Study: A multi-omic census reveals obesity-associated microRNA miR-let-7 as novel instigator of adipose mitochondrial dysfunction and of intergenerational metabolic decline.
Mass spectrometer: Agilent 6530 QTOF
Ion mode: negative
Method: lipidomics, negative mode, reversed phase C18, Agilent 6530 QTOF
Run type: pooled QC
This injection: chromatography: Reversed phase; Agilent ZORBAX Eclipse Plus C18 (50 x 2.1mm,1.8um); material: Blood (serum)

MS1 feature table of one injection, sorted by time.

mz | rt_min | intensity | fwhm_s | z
233.029 | 0.08 | 1.7e3 | 4 | -
422.136 | 0.09 | 1.7e3 | 3 | -
217.123 | 0.12 | 2.2e3 | 3 | -
403.120 | 0.15 | 1.2e3 | 4 | -
101.003 | 0.16 | 1.9e3 | 6 | -
221.012 | 0.16 | 1.6e3 | 8 | -
223.142 | 0.16 | 1.2e3 | 4 | -
422.141 | 0.18 | 1.7e3 | 8 | -
233.029 | 0.19 | 1.7e3 | 5 | -
221.019 | 0.21 | 1.4e3 | 6 | -
301.007 | 0.21 | 1.1e3 | 6 | -
309.177 | 0.21 | 2.4e3 | 13 | -
155.006 | 0.21 | 1.7e3 | 5 | -
353.206 | 0.21 | 1.7e3 | 5 | -
277.186 | 0.21 | 1.2e3 | 4 | -
376.107 | 0.22 | 1.8e3 | 4 | -
197.050 | 0.22 | 1.4e3 | 7 | -
202.032 | 0.22 | 1.1e3 | 10 | -
159.980 | 0.24 | 1.8e3 | 11 | -
403.124 | 0.24 | 1.3e3 | 6 | -
256.238 | 0.25 | 1.3e3 | 10 | -
195.087 | 0.26 | 1.3e3 | 5 | -
430.155 | 0.26 | 1.3e3 | 3 | -
158.939 | 0.26 | 1.2e3 | 6 | -
219.010 | 0.27 | 1.3e3 | 5 | -
1040.037 | 0.30 | 3.3e3 | 2 | -
1200.780 | 0.30 | 2.9e3 | 3 | -
249.966 | 0.50 | 1.2e3 | 26 | -
1036.353 | 0.55 | 1.6e3 | 7 | -
982.988 | 0.60 | 2.7e3 | 27 | -
1037.995 | 0.60 | 1.2e3 | 8 | -
1340.984 | 0.73 | 3.0e3 | 31 | -
627.019 | 0.76 | 1.6e3 | 15 | -
551.032 | 0.76 | 1.2e3 | 5 | -
421.160 | 0.77 | 2.6e3 | 5 | -
121.033 | 0.78 | 2.5e3 | 4 | -
218.935 | 0.78 | 2.2e3 | 5 | -
446.205 | 0.78 | 2.1e3 | 3 | -
132.870 | 0.78 | 1.5e3 | 5 | -
257.178 | 0.79 | 3.3e3 | 3 | -
409.260 | 0.79 | 3.3e3 | 3 | -
313.082 | 0.79 | 3.1e3 | 4 | -
501.299 | 0.79 | 2.7e3 | 4 | -
169.126 | 0.79 | 2.4e3 | 3 | -
249.151 | 0.79 | 2.3e3 | 3 | -
871.517 | 0.79 | 2.0e3 | 3 | 1
197.052 | 0.79 | 1.8e3 | 5 | -
563.336 | 0.79 | 1.7e3 | 3 | -
279.234 | 0.79 | 1.7e3 | 5 | -
453.286 | 0.79 | 1.7e3 | 4 | -
607.361 | 0.79 | 1.6e3 | 3 | -
620.301 | 0.79 | 1.5e3 | 4 | -
939.583 | 0.79 | 1.4e3 | 4 | -
301.015 | 0.79 | 1.3e3 | 4 | -
226.984 | 0.79 | 1.3e3 | 4 | -
507.272 | 0.79 | 1.3e3 | 3 | -
391.286 | 0.79 | 1.3e3 | 2 | -
423.152 | 0.79 | 1.3e3 | 5 | -
386.236 | 0.79 | 1.1e3 | 2 | -
215.037 | 0.79 | 2.5e3 | 12 | -
101.005 | 0.79 | 1.9e3 | 5 | -
134.867 | 0.79 | 1.7e3 | 7 | -
447.234 | 0.79 | 1.5e3 | 3 | -
339.194 | 0.79 | 1.3e3 | 3 | -
261.121 | 0.79 | 1.1e3 | 2 | -
543.354 | 0.80 | 3.1e3 | 5 | -
293.052 | 0.80 | 3.1e3 | 5 | -
375.000 | 0.80 | 2.2e3 | 15 | -
239.067 | 0.80 | 2.1e3 | 4 | -
306.026 | 0.80 | 1.6e3 | 5 | -
686.323 | 0.80 | 1.5e3 | 4 | -
195.086 | 0.80 | 1.5e3 | 3 | -
608.317 | 0.80 | 1.3e3 | 3 | -
698.320 | 0.80 | 1.2e3 | 4 | -
335.209 | 0.80 | 1.1e3 | 4 | -
217.122 | 0.81 | 2.7e3 | 4 | -
269.216 | 0.81 | 1.8e3 | 8 | -
283.264 | 0.81 | 1.7e3 | 7 | -
151.002 | 0.81 | 1.4e3 | 5 | -
340.126 | 0.81 | 1.3e3 | 3 | -
539.001 | 0.81 | 1.2e3 | 6 | -
240.169 | 0.81 | 1.2e3 | 2 | -
821.486 | 0.81 | 1.2e3 | 4 | -
359.185 | 0.81 | 1.1e3 | 2 | -
224.027 | 0.82 | 2.4e3 | 5 | -
276.993 | 0.82 | 1.9e3 | 5 | -
283.034 | 0.82 | 1.5e3 | 5 | -
455.296 | 0.82 | 1.2e3 | 3 | -
481.187 | 0.82 | 1.1e3 | 4 | -
397.231 | 0.82 | 1.1e3 | 2 | -
377.158 | 0.83 | 2.3e3 | 3 | -
405.194 | 0.83 | 1.7e3 | 3 | -
359.006 | 0.83 | 1.5e3 | 5 | -
499.329 | 0.83 | 1.5e3 | 5 | -
256.239 | 0.83 | 1.3e3 | 5 | -
209.007 | 0.83 | 1.3e3 | 5 | -
733.437 | 0.84 | 2.0e3 | 2 | -
291.013 | 0.84 | 1.8e3 | 3 | -
689.417 | 0.85 | 1.8e3 | 4 | -
1198.184 | 0.86 | 1.6e3 | 5 | -
